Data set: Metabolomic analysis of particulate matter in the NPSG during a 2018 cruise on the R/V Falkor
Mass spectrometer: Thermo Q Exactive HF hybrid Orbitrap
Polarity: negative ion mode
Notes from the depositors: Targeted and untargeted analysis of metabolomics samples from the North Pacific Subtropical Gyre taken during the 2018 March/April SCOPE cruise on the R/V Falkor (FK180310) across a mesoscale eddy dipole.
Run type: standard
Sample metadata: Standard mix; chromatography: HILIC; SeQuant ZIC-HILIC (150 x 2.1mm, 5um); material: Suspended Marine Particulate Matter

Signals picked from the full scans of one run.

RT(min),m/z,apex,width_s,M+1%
0.08,116.927,3.9e7,3,-
0.10,283.265,4.8e7,3,19
0.10,255.233,4.3e7,3,17
0.10,72.992,5.7e6,4,-
0.10,96.959,4.8e6,3,-
0.10,156.012,4.0e6,17,8
0.10,145.051,3.6e6,4,-
0.10,100.984,3.6e6,3,-
0.10,136.051,3.0e6,4,-
0.10,82.029,2.5e6,5,-
0.10,165.019,2.2e6,5,-
0.10,99.925,1.9e6,3,-
0.10,86.024,1.8e6,5,-
0.10,157.051,1.6e6,5,-
0.10,75.008,1.5e6,5,-
0.10,159.067,1.4e6,4,-
0.10,171.067,1.3e6,5,-
0.10,80.964,1.1e6,9,-
0.10,157.123,1.1e6,9,11
0.10,121.028,9.0e5,3,-
0.10,60.983,8.9e5,8,-
0.10,297.244,8.9e5,4,-
0.11,83.024,1.1e7,5,-
0.11,73.016,1.0e7,6,-
0.11,107.035,9.7e6,5,-
0.11,68.013,7.0e6,4,-
0.11,122.035,5.2e6,5,-
0.11,61.987,4.8e6,6,-
0.11,65.997,4.1e6,4,-
0.11,93.008,3.8e6,5,-
0.11,74.024,3.7e6,4,-
0.11,131.035,3.2e6,5,-
0.11,90.009,3.0e6,5,-
0.11,98.024,2.8e6,5,-
0.11,95.024,2.6e6,4,-
0.11,118.040,2.4e6,4,-
0.11,119.024,2.2e6,5,-
0.11,96.008,2.1e6,4,-
0.11,111.019,2.0e6,6,-
0.11,99.019,1.8e6,4,-
0.11,69.008,1.6e6,4,-
0.11,137.035,1.6e6,5,-
0.11,133.040,1.4e6,5,-
0.11,123.019,1.4e6,6,-
0.11,107.043,1.3e6,4,-
0.11,164.046,1.3e6,6,-
0.11,89.013,1.2e6,5,-
0.11,138.030,1.0e6,5,-
0.11,100.003,1.0e6,4,-
0.11,114.019,9.2e5,5,-
0.17,61.987,3.1e6,7,-
0.25,60.008,2.0e6,51,-
0.27,60.983,9.5e5,15,-
0.35,61.987,2.7e6,13,-
0.38,83.024,3.2e6,18,-
0.41,60.983,9.5e5,24,-
0.48,94.979,1.6e6,24,-
0.56,61.987,2.5e6,5,-
0.67,61.001,8.9e5,19,-
0.71,106.040,1.1e7,5,4
0.71,107.035,3.4e6,5,-
0.71,132.056,2.0e6,5,7
0.71,145.051,1.2e6,5,-
0.71,130.040,1.2e6,4,-
0.71,120.056,1.2e6,5,-
0.71,131.035,1.2e6,4,-
0.71,118.040,9.8e5,4,-
0.71,105.045,9.5e5,5,-
0.71,171.067,9.3e5,4,-
0.71,121.051,9.2e5,4,-
0.74,60.983,9.3e5,17,-
0.79,92.024,1.5e6,5,-
0.79,65.997,9.1e5,10,-
0.79,66.009,8.4e5,4,-
0.84,61.987,2.4e6,39,-
0.85,107.035,3.6e6,5,-
0.85,132.056,2.3e6,6,7
0.85,134.035,1.0e6,4,-
0.85,171.067,9.0e5,5,-
0.87,106.040,1.7e7,4,5
0.87,83.024,4.2e6,5,-
0.87,109.040,3.1e6,5,-
0.87,91.029,2.4e6,4,-
0.87,145.051,1.8e6,4,-
0.87,65.013,1.7e6,4,-
0.87,82.040,1.6e6,4,-
0.87,92.024,1.3e6,4,-
0.87,136.051,1.2e6,4,-
0.87,81.045,1.1e6,4,-
0.87,120.056,1.0e6,9,-
0.87,121.051,1.0e6,5,-
0.87,68.013,9.8e5,4,-
0.87,163.062,9.3e5,4,-
0.87,123.055,9.2e5,5,-
0.87,122.035,9.2e5,4,-
0.87,148.051,9.1e5,3,-
0.87,157.051,8.6e5,4,-
0.87,131.035,8.5e5,5,-
0.87,66.009,8.5e5,5,-
0.87,150.066,8.3e5,5,-
0.99,65.013,1.3e6,4,-
0.99,82.029,9.5e5,17,-
1.07,248.973,3.4e7,172,-
1.14,145.051,1.5e6,4,-
1.14,136.051,8.6e5,4,-
1.20,109.040,2.5e6,5,-
1.20,65.013,1.4e6,4,-
1.20,92.024,1.1e6,5,-
1.20,82.040,1.0e6,5,-
1.20,68.013,9.3e5,6,-
1.22,106.040,1.2e7,5,-
1.22,107.035,3.4e6,5,5
1.22,132.056,2.5e6,5,7
1.22,91.029,1.9e6,5,-
1.22,145.051,1.5e6,5,-
1.22,120.056,1.2e6,5,-
1.22,130.040,1.1e6,4,-
1.22,105.045,1.1e6,5,-
1.22,121.051,1.1e6,5,-
1.22,118.040,9.4e5,4,-
1.22,131.035,9.2e5,4,-
1.22,171.067,8.6e5,4,-
1.22,148.051,8.6e5,5,-
1.34,61.001,8.8e5,5,-
1.42,60.983,1.1e6,36,-
1.45,120.056,9.0e5,6,-
1.51,264.064,1.0e6,7,20
1.52,61.987,2.0e6,35,-
1.52,255.046,1.1e6,5,-
1.58,149.027,1.9e6,6,-
1.62,60.983,9.7e5,13,-
1.63,199.170,9.9e5,23,-
1.71,106.040,8.8e6,11,-
1.71,91.029,1.3e6,5,-
1.71,145.051,1.1e6,8,-
1.72,83.024,3.2e6,4,-
1.72,107.035,2.2e6,11,-
1.72,109.040,1.9e6,8,-
1.72,387.109,1.4e6,6,21
1.72,132.056,1.2e6,12,-
1.74,258.150,1.6e6,11,21
1.75,157.123,1.3e6,10,-
1.77,60.983,1.0e6,7,-
1.83,61.017,9.8e5,7,-
1.84,109.040,1.0e6,7,-
1.84,60.983,1.0e6,7,-
1.86,281.052,9.6e6,7,10
1.86,149.027,2.5e6,8,8
1.94,143.107,8.4e5,13,-
2.03,60.983,9.9e5,13,-
2.05,106.040,5.4e6,9,-
2.06,112.984,4.5e6,6,-
2.06,68.995,1.1e6,7,-
2.09,171.048,3.4e6,7,9
2.09,205.036,2.0e6,7,9
2.11,93.033,1.0e6,3,-
2.15,137.023,1.2e7,5,7
2.15,93.033,5.0e6,5,7
2.15,115.075,1.9e6,5,-
2.15,277.130,1.4e6,10,15
2.17,171.011,7.7e6,18,7
2.17,91.021,1.7e6,20,-
2.20,60.983,9.2e5,6,-
2.25,94.979,2.6e6,109,-
2.26,112.984,3.3e6,8,-
2.29,74.993,2.4e6,66,-
2.32,147.011,9.3e5,21,-
2.38,60.008,1.5e6,127,-
2.44,60.983,1.1e6,23,-
2.54,106.040,7.2e6,9,-
2.57,241.083,9.7e5,25,-
2.64,145.051,1.1e6,6,-
2.64,65.013,9.0e5,6,-
2.66,125.035,3.8e6,26,-
2.76,129.060,1.2e6,24,-
2.78,60.992,5.6e8,542,-
2.78,116.927,1.5e6,17,-
2.80,62.996,6.6e6,539,-
2.80,132.056,1.6e6,5,-
2.81,106.040,8.4e6,4,6
2.81,83.024,3.2e6,4,-
2.81,107.035,2.2e6,4,-
2.81,109.040,1.8e6,4,-
2.81,145.051,1.3e6,4,-
2.81,91.029,1.2e6,5,-
2.83,149.027,3.9e6,27,9
3.01,337.906,6.5e6,34,-
3.01,339.904,3.1e6,34,-
3.01,428.837,1.4e6,20,-
3.02,114.935,1.1e7,19,-
3.02,116.933,4.9e6,20,3
3.02,203.869,2.7e6,15,-
3.02,205.867,2.2e6,15,-
3.02,426.839,1.6e6,19,-
3.07,106.040,5.7e6,8,-
3.07,107.035,1.6e6,8,-
3.08,91.029,8.8e5,6,-
3.17,61.001,1.1e6,228,-
3.19,119.016,1.7e6,25,-
3.26,144.066,3.7e6,30,-
3.28,60.983,9.8e5,10,-
3.48,115.026,1.2e6,16,-
3.52,83.024,2.7e6,6,-
3.52,109.040,1.9e6,5,-
3.52,91.029,1.2e6,5,-
3.55,106.040,8.6e6,5,6
3.55,107.035,2.7e6,5,-
3.55,132.056,1.5e6,5,-
3.55,145.051,1.2e6,5,-
3.69,60.983,9.4e5,6,-
3.78,114.935,1.4e6,10,-
3.79,87.044,1.9e6,31,-
3.84,60.983,1.0e6,9,-
3.87,106.040,4.4e6,10,-
3.95,60.983,1.1e6,6,-
3.96,114.935,1.5e6,40,-
4.08,60.983,1.0e6,8,-
4.11,134.046,8.0e6,21,6
4.13,106.040,1.2e7,6,-
4.13,83.024,4.5e6,4,-
4.13,107.035,2.9e6,6,-
4.13,109.040,2.5e6,5,-
4.13,91.029,1.7e6,6,-
4.13,145.051,1.5e6,5,-
4.13,82.040,1.2e6,4,-
4.13,92.024,1.2e6,4,-
4.13,65.013,1.1e6,6,-
4.13,82.029,9.2e5,4,-
4.13,65.997,8.3e5,4,-
4.13,148.051,8.3e5,6,-
4.16,61.001,1.1e6,12,-
4.22,83.024,4.0e6,4,-
4.22,109.040,1.9e6,5,-
4.22,91.029,1.5e6,6,-
4.22,132.056,1.5e6,6,-
4.22,82.029,1.0e6,4,-
4.22,82.040,9.4e5,3,-
4.22,68.013,9.3e5,5,-
4.23,106.040,9.9e6,5,6
4.23,107.035,2.7e6,5,-
4.23,145.051,1.2e6,5,-
4.40,106.040,5.9e6,4,-
4.45,109.040,1.6e6,9,-
4.53,130.050,2.7e6,26,-
4.53,60.983,1.2e6,4,-
4.54,106.040,8.1e6,8,6
4.54,83.024,2.9e6,9,-
4.54,91.029,1.1e6,12,-
4.54,145.051,9.6e5,8,-
4.54,65.013,9.3e5,4,-
4.56,132.056,1.2e6,11,-
4.60,60.983,1.1e6,17,-
4.62,107.035,2.2e6,7,-
4.69,114.935,1.1e6,11,-
4.72,71.013,2.2e6,8,-
4.77,71.013,2.0e6,4,-
4.80,179.087,1.0e6,21,-
4.84,71.013,2.1e6,11,-
4.86,74.993,1.9e6,158,-
4.89,61.995,8.6e6,542,-
4.92,114.935,1.0e6,16,-
4.95,83.024,2.1e6,8,-
5.06,60.983,1.1e6,26,-
5.07,61.987,7.5e6,14,-
5.10,126.904,4.7e6,24,-
5.13,106.040,9.5e6,5,5
5.13,107.035,3.1e6,4,-
5.13,132.056,1.7e6,5,-
5.13,120.056,1.1e6,4,-
5.13,131.035,9.6e5,4,-
5.13,105.045,9.4e5,4,-
5.13,130.040,8.9e5,4,-
5.13,145.051,8.5e5,4,-
5.16,164.071,1.6e6,22,-
5.24,114.935,1.1e6,9,-
5.36,61.987,3.9e6,7,-
5.38,60.983,9.9e5,8,-
5.51,60.983,1.0e6,14,-
5.59,114.935,9.7e5,6,-
5.61,60.983,1.0e6,10,-
5.62,61.987,2.0e6,32,-
5.64,114.935,9.0e5,5,-
5.67,94.980,5.3e6,48,-
5.67,107.035,1.6e6,10,-
5.79,106.040,7.3e6,10,6
5.79,83.024,2.7e6,4,-
5.80,132.056,1.4e6,10,-
5.80,145.051,1.1e6,4,-
5.80,60.983,1.0e6,10,-
5.80,114.935,9.5e5,10,-
5.89,107.035,1.9e6,9,-
5.91,83.024,2.8e6,6,-
5.91,109.040,1.9e6,6,-
6.04,277.130,8.9e5,252,-
6.06,130.086,1.8e6,23,-
6.06,60.983,1.1e6,19,-
6.15,60.983,1.0e6,21,-
6.36,83.024,2.4e6,5,-
6.38,109.040,1.4e6,8,-
6.38,91.029,1.1e6,14,-
6.53,61.987,1.6e6,108,-
6.59,116.034,1.0e6,23,-
6.63,83.024,2.4e6,11,-
6.69,106.040,9.2e6,6,5
6.69,145.051,1.1e6,7,-
6.74,114.935,8.9e5,15,-
6.75,60.983,9.4e5,9,-
6.88,155.009,6.0e6,21,-
6.88,111.019,4.1e6,22,4
6.91,60.983,9.4e5,6,-
6.97,128.034,5.8e6,23,-
6.98,124.990,3.9e6,19,3
6.98,107.035,2.2e6,21,-
7.00,60.983,1.0e6,7,-
7.06,83.024,2.0e6,5,-
7.08,106.040,7.0e6,5,5
7.08,107.035,2.2e6,5,-
7.08,109.040,1.8e6,5,-
7.08,91.029,1.2e6,5,-
7.08,145.051,1.0e6,4,-
7.09,60.983,1.1e6,8,-
7.44,146.045,1.7e6,25,8
7.49,106.040,6.9e6,5,-
7.49,107.035,2.1e6,4,-
7.49,83.024,1.8e6,5,-
7.49,132.056,1.2e6,13,-
7.49,145.051,1.1e6,4,-
7.58,82.029,9.3e5,4,-
7.79,60.983,9.5e5,6,-
7.83,109.040,1.2e6,15,-
7.88,60.983,9.8e5,11,-
8.12,303.681,1.8e6,34,-
8.12,301.683,1.4e6,31,-
8.12,60.983,1.0e6,10,-
8.12,305.680,9.5e5,35,-
8.16,80.916,3.3e7,33,-
8.16,78.918,2.8e7,33,-
8.16,182.824,1.6e6,20,-
8.18,142.916,4.0e6,34,-
8.21,91.029,1.2e6,4,-
8.26,140.918,4.2e6,36,-
8.26,60.983,1.1e6,16,-
8.27,132.983,1.6e6,74,-
8.29,106.040,8.4e6,11,6
8.29,83.024,2.9e6,6,-
8.29,107.035,2.3e6,6,-
8.29,109.040,2.2e6,6,-
8.29,132.056,1.4e6,17,-
8.29,145.051,1.1e6,11,-
8.33,61.001,1.1e6,70,-
8.36,302.683,1.9e6,39,-
8.38,304.681,2.5e6,39,-
8.38,308.676,9.0e5,37,-
8.44,306.678,1.8e6,39,-
8.45,60.008,1.6e6,293,-
8.51,74.993,7.4e6,117,-
8.51,90.970,1.4e6,103,-
8.51,222.765,1.3e6,4,-
8.51,76.990,1.1e6,108,-
8.51,392.820,1.0e6,4,-
8.51,224.763,8.6e5,4,-
8.53,132.983,1.8e6,36,-
8.56,106.040,6.5e6,12,-
8.56,109.040,1.5e6,12,-
8.56,107.035,1.4e6,12,-
8.56,145.051,9.3e5,11,-
8.62,293.115,3.1e6,15,17
8.62,260.731,9.7e5,11,-
8.63,132.056,1.2e6,12,-
8.65,83.024,1.5e6,9,-
8.65,60.983,1.1e6,14,-
8.65,91.029,9.3e5,12,-
8.65,75.993,9.0e5,103,-
8.68,187.108,1.6e6,16,-
8.68,180.066,9.2e5,16,-
8.72,197.807,3.1e7,4,-
8.72,195.810,2.5e7,4,-
8.72,199.805,1.5e7,4,-
8.72,178.815,1.0e6,9,-
8.78,61.001,9.6e5,21,-
8.89,244.083,1.7e6,16,12
8.95,132.867,1.2e6,29,-
8.96,110.925,1.4e6,7,-
8.98,129.892,1.2e6,5,-
9.12,61.987,1.9e6,7,-
9.22,61.987,2.3e6,9,-
9.29,155.910,9.1e5,33,14
9.41,110.925,4.7e6,32,13
9.41,134.883,3.4e6,28,6
9.41,114.919,8.3e5,33,-
9.42,130.888,4.8e7,29,12
9.42,128.891,4.3e7,29,13
9.42,96.969,6.5e6,47,-
9.42,61.987,2.7e6,10,-
9.42,92.927,1.0e6,43,-
9.49,383.115,1.6e6,13,16
9.50,224.812,3.3e6,10,24
9.50,222.815,1.8e6,10,24
9.50,228.806,1.2e6,10,21
9.52,61.987,2.7e6,7,-
